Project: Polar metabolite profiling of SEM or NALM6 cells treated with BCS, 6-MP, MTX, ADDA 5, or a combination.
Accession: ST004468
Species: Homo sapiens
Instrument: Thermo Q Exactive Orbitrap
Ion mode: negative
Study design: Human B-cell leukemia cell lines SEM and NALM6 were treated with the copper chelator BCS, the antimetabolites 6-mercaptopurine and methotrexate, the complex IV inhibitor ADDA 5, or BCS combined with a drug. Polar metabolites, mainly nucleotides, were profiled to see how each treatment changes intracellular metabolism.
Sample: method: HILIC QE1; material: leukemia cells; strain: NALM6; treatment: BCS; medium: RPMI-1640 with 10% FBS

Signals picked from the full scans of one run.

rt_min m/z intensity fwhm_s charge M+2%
0.21 94.981 9.8e6 10 - -
0.92 106.041 1.2e7 13 1 -
1.02 94.981 1.1e7 5 - -
1.21 106.041 1.0e7 5 - -
1.48 106.041 1.4e7 6 - -
1.78 94.981 1.2e7 11 - -
1.81 885.551 1.8e7 13 1 19
1.81 788.547 5.9e6 14 1 -
1.86 283.265 4.8e7 10 1 2
1.86 94.981 1.2e7 9 - -
1.86 325.185 1.1e7 10 1 7
1.86 311.169 5.8e6 11 1 -
1.86 248.080 5.7e6 10 2 -
1.89 255.233 7.3e7 11 1 2
1.89 847.001 4.6e7 9 1 26
1.91 379.007 6.8e8 11 1 8
1.91 422.997 6.0e8 9 1 8
1.91 333.014 8.8e7 9 1 15
1.91 350.976 4.8e7 11 1 10
1.91 347.035 1.9e7 9 1 4
1.91 332.006 1.5e7 11 - -
1.91 349.009 1.2e7 11 1 -
1.91 364.986 1.1e7 11 1 10
1.91 454.969 9.2e6 11 1 -
1.91 226.018 2.3e8 11 1 4
1.91 153.997 1.5e8 13 1 4
1.91 306.986 6.0e7 11 1 9
1.91 242.013 5.0e7 11 1 4
1.91 152.989 6.2e6 13 1 16
1.93 293.176 3.7e7 9 1 -
1.93 309.171 1.1e7 9 1 4
1.93 265.029 6.1e6 11 1 6
1.94 169.992 7.8e6 13 - -
1.97 547.964 2.3e7 11 1 37
1.97 374.246 1.3e7 10 1 -
1.99 157.124 2.7e7 8 1 -
1.99 171.139 5.4e6 10 - -
2.05 242.177 4.2e7 7 1 1
2.05 192.049 2.2e7 10 1 4
2.05 333.092 1.4e7 7 1 4
2.05 242.052 1.0e7 8 1 3
2.05 316.040 7.4e6 8 - -
2.05 289.102 5.6e6 7 1 6
2.09 272.051 8.0e6 9 1 9
2.10 143.108 1.5e7 10 1 -
2.10 378.023 6.4e6 8 1 -
2.12 254.052 5.8e6 9 - -
2.13 346.051 7.3e7 10 1 4
2.13 302.061 5.0e7 13 1 4
2.13 165.041 2.2e7 8 1 11
2.13 272.063 1.7e7 8 1 7
2.13 268.073 1.5e7 6 1 -
2.13 151.010 7.5e6 11 1 12
2.13 228.161 6.4e6 6 1 -
2.13 129.092 5.9e6 8 - -
2.15 94.981 1.4e7 22 - -
2.15 138.020 8.3e6 10 - -
2.15 197.996 5.8e6 8 - -
2.21 259.031 4.9e7 5 2 -
2.21 334.051 2.5e7 5 1 5
2.21 115.077 1.6e7 6 - -
2.21 396.034 1.1e7 5 1 5
2.21 381.002 8.0e6 6 1 12
2.23 135.057 1.1e9 14 1 -
2.23 121.041 1.3e8 16 1 -
2.23 165.067 8.3e7 16 1 -
2.23 237.052 7.5e7 14 1 -
2.23 149.036 7.2e7 14 1 -
2.23 107.062 4.1e7 14 1 -
2.23 151.051 2.6e7 14 1 -
2.23 475.112 2.4e7 11 1 4
2.23 515.982 1.7e7 16 1 9
2.23 133.041 1.1e7 16 1 24
2.23 150.044 7.3e6 14 1 -
2.23 136.054 7.0e6 14 1 -
2.23 122.025 5.8e6 18 1 -
2.30 518.052 1.3e7 12 1 3
2.31 192.013 1.6e7 14 1 4
2.31 236.003 1.2e7 13 1 5
2.31 277.029 9.9e6 14 1 5
2.34 155.986 4.5e7 14 1 34
2.34 161.036 1.3e7 13 1 -
2.34 141.983 1.0e7 13 1 36
2.34 199.976 7.9e6 14 1 35
2.44 364.062 6.1e7 20 1 4
2.44 272.050 6.0e6 21 - -
2.52 290.991 8.5e6 12 1 9
2.55 381.982 1.6e8 12 1 8
2.55 182.987 6.7e7 14 1 4
2.55 337.992 8.0e6 12 1 10
2.55 183.995 6.8e6 11 1 -
2.55 147.057 5.3e6 13 1 -
2.58 94.981 1.2e7 25 - -
2.60 170.002 1.6e7 14 1 33
2.66 397.948 2.2e7 18 1 13
2.66 413.943 9.1e6 16 1 13
2.66 91.022 7.3e6 11 - -
2.68 178.992 9.3e6 35 - -
2.71 126.968 7.7e6 8 - -
2.74 366.970 1.2e7 13 - -
2.74 121.030 1.1e7 11 1 -
2.84 82.996 8.2e6 8 - -
2.87 126.968 3.2e7 10 - -
2.87 107.991 1.8e7 10 - -
2.87 94.981 1.2e7 14 - -
2.87 151.964 5.3e6 27 - -
2.89 197.987 2.5e8 73 1 4
2.89 365.975 7.4e7 18 - -
2.89 427.941 7.3e7 25 - -
2.89 458.910 7.3e7 22 1 17
2.89 136.004 1.6e7 10 - -
2.89 378.988 1.0e7 17 - -
2.89 152.971 9.5e6 22 - -
2.89 200.956 7.0e6 25 - -
2.95 426.938 4.7e8 25 - -
2.95 122.991 4.2e7 10 - -
2.95 366.979 9.3e6 16 - -
2.95 429.936 8.9e6 21 - -
2.95 123.999 8.6e6 25 - -
2.95 111.994 6.9e6 11 - -
2.95 367.971 6.3e6 17 1 -
2.97 382.948 9.0e6 27 1 -
2.97 274.985 2.5e7 21 1 9
2.97 114.968 1.8e7 32 1 -
2.97 289.954 1.1e7 28 1 -
2.97 167.989 9.5e6 35 - -
3.00 184.961 1.0e8 32 1 9
3.00 154.963 9.5e7 30 1 9
3.00 428.932 5.7e7 25 - -
3.00 228.951 4.4e7 30 1 10
3.00 292.965 4.1e7 28 1 14
3.00 123.009 3.1e7 29 - -
3.00 338.958 3.0e7 25 1 3
3.00 170.958 1.7e7 29 - -
3.00 123.057 1.1e7 25 1 -
3.00 155.976 9.5e6 54 - -
3.00 153.007 8.1e6 29 - -
3.02 381.970 2.4e7 25 1 -
3.03 142.963 4.2e7 29 - -
3.03 136.004 1.9e7 24 - -
3.03 153.067 1.3e7 29 1 -
3.03 150.986 9.5e6 27 - -
3.03 291.957 7.9e6 19 - -
3.03 321.985 5.4e6 31 - -
3.05 822.911 1.2e7 30 - -
3.05 229.959 1.1e7 43 - -
3.05 290.980 6.7e6 27 1 14
3.11 124.994 1.7e7 24 - -
3.11 82.996 1.2e7 41 - -
3.16 122.991 5.8e7 13 - -
3.19 168.984 4.2e7 71 - -
3.19 410.961 2.0e7 21 - -
3.21 111.994 1.2e7 57 - -
3.24 152.989 1.5e8 63 - -
3.24 319.970 1.5e7 22 1 12
3.24 185.969 6.3e6 79 - -
3.26 110.991 2.1e8 44 - -
3.26 124.994 1.6e7 13 - -
3.26 520.964 6.3e6 9 - -
3.26 138.002 5.5e6 22 - -
3.29 122.991 6.5e7 59 - -
3.29 138.020 2.9e7 24 - -
3.32 153.993 8.0e6 9 - -
3.32 812.921 7.4e6 17 1 -
3.34 169.992 1.7e8 67 - -
3.34 196.979 4.4e7 46 2 -
3.34 206.990 6.3e6 49 - -
3.34 234.970 6.3e6 15 - -
3.37 277.975 8.7e6 60 - -
3.40 257.964 1.3e7 10 - -
3.40 394.931 6.5e6 5 - -
3.40 167.994 5.3e6 19 - -
3.42 257.993 2.1e7 44 - -
3.42 129.020 1.8e7 13 - -
3.42 189.992 7.8e6 65 - -
3.42 257.960 5.7e6 13 - -
3.45 258.000 1.2e7 33 - -
3.45 154.985 7.4e6 49 - -
3.48 153.993 9.0e6 13 - -
3.53 275.980 7.9e7 62 - -
3.53 204.979 1.2e7 67 - -
3.53 112.987 1.1e7 70 - -
3.53 301.011 8.7e6 57 1 -
3.53 151.981 8.3e6 70 - -
3.55 257.968 2.9e7 60 - -
3.55 140.982 2.6e7 67 1 -
3.55 177.979 5.8e6 51 - -
3.58 259.978 3.4e8 61 1 -
3.58 200.018 3.4e7 68 - -
3.58 172.023 1.5e7 62 - -
3.58 244.974 1.4e7 58 - -
3.58 170.995 1.3e7 63 - -
3.58 203.995 1.2e7 67 - -
3.58 135.986 1.0e7 73 - -
3.58 215.995 9.4e6 63 - -
3.58 260.969 6.5e6 25 - -
3.60 228.997 7.3e6 11 - -
3.61 213.992 1.9e7 68 - -
3.61 201.002 9.7e6 65 - -
3.61 171.988 8.8e6 67 - -
3.61 305.971 7.2e6 42 - -
3.63 257.955 5.4e6 9 - -
3.63 110.991 1.8e8 16 - -
3.66 350.976 1.8e8 52 1 -
3.66 217.987 2.2e7 68 - -
3.66 193.008 1.4e7 60 - -
3.66 228.979 8.4e6 44 - -
3.66 232.993 5.5e6 14 - -
3.69 138.986 5.9e8 70 - -
3.69 304.979 9.8e6 60 - -
3.69 261.974 8.5e6 57 - -
3.69 234.985 6.0e6 10 - -
3.69 246.985 5.8e6 7 - -
3.71 87.885 1.4e7 32 - -
3.71 124.994 1.3e7 35 - -
3.73 274.980 1.2e7 42 - -
3.74 139.989 3.7e7 59 - -
3.74 199.010 2.6e7 68 - -
3.74 257.971 2.4e7 58 - -
3.74 123.999 1.1e7 68 - -
3.74 153.992 6.7e6 16 - -
3.79 257.964 1.2e7 5 - -
3.79 228.013 1.8e7 60 - -
3.79 162.002 9.5e6 62 - -
3.79 261.996 7.8e6 30 - -
3.79 258.004 7.2e6 16 - -
3.82 352.971 1.8e7 51 - -
3.82 394.944 1.5e7 57 - -
3.82 201.992 1.1e7 60 - -
3.82 395.000 7.6e6 17 - -
3.82 398.967 5.8e6 44 - -
3.85 260.993 4.1e7 48 - -
3.85 309.985 9.9e6 49 - -
3.85 154.985 7.2e6 11 - -
3.85 257.956 5.6e6 16 - -
3.85 138.002 5.4e6 16 - -
3.89 394.939 2.0e7 53 - -
3.90 791.942 1.8e8 56 1 20
3.90 110.991 1.4e8 10 - -
3.90 205.987 5.0e7 68 - -
3.90 87.884 1.4e7 16 - -
3.90 275.973 7.7e6 6 - -
3.90 98.743 5.7e6 63 - -
3.90 153.993 5.4e6 10 - -
3.92 229.987 2.5e8 59 1 16
3.92 273.977 8.0e7 60 - -
3.92 303.975 6.8e7 60 - -
3.92 232.974 5.4e7 60 - -
3.92 233.982 3.4e7 60 - -
3.92 257.996 3.0e7 57 - -
3.92 261.981 2.9e7 58 - -
3.92 245.982 2.8e7 61 - -
3.92 242.982 2.7e7 59 - -
3.92 227.005 2.4e7 61 - -
3.92 230.982 1.3e7 60 - -
3.92 308.991 9.9e6 57 - -
3.92 171.015 8.1e6 63 - -
3.92 277.990 6.4e6 6 - -
3.92 307.004 5.4e6 5 - -
3.98 350.976 1.6e8 4 - -
4.06 790.939 5.4e8 46 - -
4.06 139.989 3.9e7 11 - -
4.06 216.979 1.8e7 68 - -
4.06 87.885 1.7e7 16 - -
4.06 214.987 6.7e6 62 - -
4.06 262.989 5.9e6 8 - -
4.06 277.996 5.8e6 8 - -
4.08 257.982 4.0e9 61 1 11
4.08 394.966 2.9e9 9 1 8
4.08 306.986 8.5e8 57 1 8
4.08 276.988 5.6e7 46 - -
4.14 229.987 2.5e8 6 1 15
4.14 350.976 2.0e8 9 1 8
4.14 110.991 1.6e8 10 - -
4.14 196.979 3.7e7 6 - -
4.14 227.005 2.2e7 5 - -
4.14 228.013 1.9e7 6 - -
4.14 244.973 1.3e7 6 - -
4.14 106.996 1.2e7 68 - -
4.14 245.972 9.2e6 5 - -
4.16 257.982 3.9e9 6 1 10
4.16 394.966 2.5e9 5 1 8
4.16 306.986 8.3e8 5 1 8
4.16 275.980 8.2e7 4 - -
4.16 273.977 8.1e7 4 1 9
4.16 303.975 7.3e7 4 1 -
4.16 232.974 5.8e7 5 1 -
4.16 233.982 3.6e7 5 - -
4.16 245.982 3.0e7 5 - -
4.16 260.993 2.9e7 6 - -
4.16 242.982 2.7e7 4 - -
4.16 261.981 2.4e7 6 - -
4.16 230.982 1.2e7 5 - -
4.16 301.011 9.3e6 4 - -
4.16 277.976 7.3e6 4 - -
4.16 625.950 5.5e6 5 - -
4.16 153.997 5.6e8 65 1 5
4.16 138.020 3.6e7 52 - -
4.16 261.975 6.7e6 5 - -
4.24 260.992 4.0e7 4 1 -
4.26 257.982 2.5e9 4 1 13
4.26 394.966 1.7e9 3 1 8
4.26 306.986 4.6e8 3 1 8
4.26 229.987 1.4e8 4 1 13
4.26 275.980 5.0e7 3 - -
4.26 273.977 4.9e7 3 1 7
4.26 303.975 3.8e7 5 - -
4.26 276.988 2.4e7 3 - -
4.26 261.981 1.7e7 5 - -
4.26 245.982 1.4e7 5 - -
4.26 242.982 1.3e7 5 1 -
4.27 350.976 1.9e8 9 1 8
4.27 196.979 5.2e7 6 - -
4.27 232.974 3.3e7 5 1 8
4.27 233.982 2.2e7 5 - -
4.27 227.005 1.3e7 5 - -
4.27 87.885 9.3e6 5 - -
4.27 244.974 7.6e6 5 - -
4.27 154.985 5.4e6 5 - -
4.27 153.992 5.4e6 6 - -
4.30 396.972 9.4e6 3 - -
4.38 257.982 3.7e9 3 1 11
4.38 394.966 2.6e9 3 1 8
4.38 306.986 8.3e8 6 1 8
4.38 790.939 3.5e8 10 1 23
4.38 229.987 2.2e8 6 1 16
4.38 273.977 8.0e7 3 1 8
4.38 275.980 7.4e7 3 - -
4.38 303.975 6.8e7 3 1 -
4.38 232.974 5.4e7 3 - -
4.38 276.988 5.2e7 6 1 8
4.38 233.982 3.5e7 3 - -
4.38 245.982 2.6e7 4 1 11
4.38 261.981 2.6e7 6 - -
4.38 242.982 2.3e7 3 1 -
4.38 227.005 2.1e7 6 1 -
4.38 228.013 1.6e7 6 - -
4.38 230.982 1.3e7 4 - -
4.38 244.974 1.2e7 6 - -
4.38 87.885 1.2e7 10 - -
4.38 87.884 8.9e6 10 - -
4.38 301.011 7.9e6 10 - -
4.38 277.976 7.3e6 4 - -
4.38 228.979 6.6e6 4 - -
4.38 277.995 5.8e6 3 - -
4.40 153.997 5.8e8 6 1 4
4.40 138.986 5.3e8 6 1 4
4.40 260.992 1.7e8 3 1 6
4.40 110.991 1.3e8 6 1 -
4.40 122.991 5.0e7 6 - -
4.40 205.987 4.7e7 6 1 -
4.40 200.018 3.4e7 8 - -
4.40 168.984 3.2e7 6 - -
4.40 199.010 2.3e7 6 - -
4.40 217.987 2.2e7 8 - -
4.40 213.992 1.9e7 5 - -
4.40 216.979 1.8e7 6 - -
4.40 172.023 1.3e7 6 - -
4.40 123.999 1.2e7 6 - -
4.40 193.008 1.2e7 8 - -
4.40 204.979 1.1e7 6 - -
4.40 124.994 9.8e6 5 - -
4.40 203.995 9.2e6 8 - -
4.40 201.002 7.8e6 6 - -
4.40 171.988 7.6e6 6 - -
4.40 151.981 6.8e6 8 - -
4.43 350.976 2.0e8 3 1 8
4.43 245.972 7.1e6 11 - -
4.43 197.481 6.1e6 8 - -
4.43 229.959 5.8e6 6 - -
4.50 242.982 7.3e6 4 - -
4.51 306.986 4.0e8 4 1 9
4.51 260.991 2.5e8 4 1 -
4.51 259.983 2.5e8 3 - -
4.51 276.988 2.1e7 3 - -
4.51 245.982 8.8e6 4 - -
4.51 172.023 7.0e6 5 - -
4.59 245.972 2.2e7 4 - -
4.61 229.987 8.1e7 4 - -
4.61 307.989 5.7e7 2 - -
4.61 276.988 3.9e7 2 1 -
4.61 396.971 1.4e7 5 - -
4.67 257.982 2.5e9 2 1 9
4.67 350.976 1.6e8 2 1 8
4.67 229.987 1.5e8 2 - -
4.67 227.005 1.5e7 5 - -
4.67 394.944 9.9e6 11 - -
4.67 244.974 9.5e6 12 - -
4.67 274.980 6.5e6 12 - -
4.69 394.939 1.2e7 11 - -
4.69 213.982 2.5e7 19 - -
4.69 182.010 1.3e7 25 - -
4.72 394.966 2.0e9 4 1 8
4.72 306.986 6.8e8 4 1 8
4.72 153.997 4.7e8 6 1 5
4.72 790.939 3.9e8 8 1 22
4.72 276.988 5.2e7 4 1 9
4.72 260.993 2.5e7 4 - -
4.72 123.999 1.1e7 16 - -
4.72 301.011 8.6e6 6 1 4
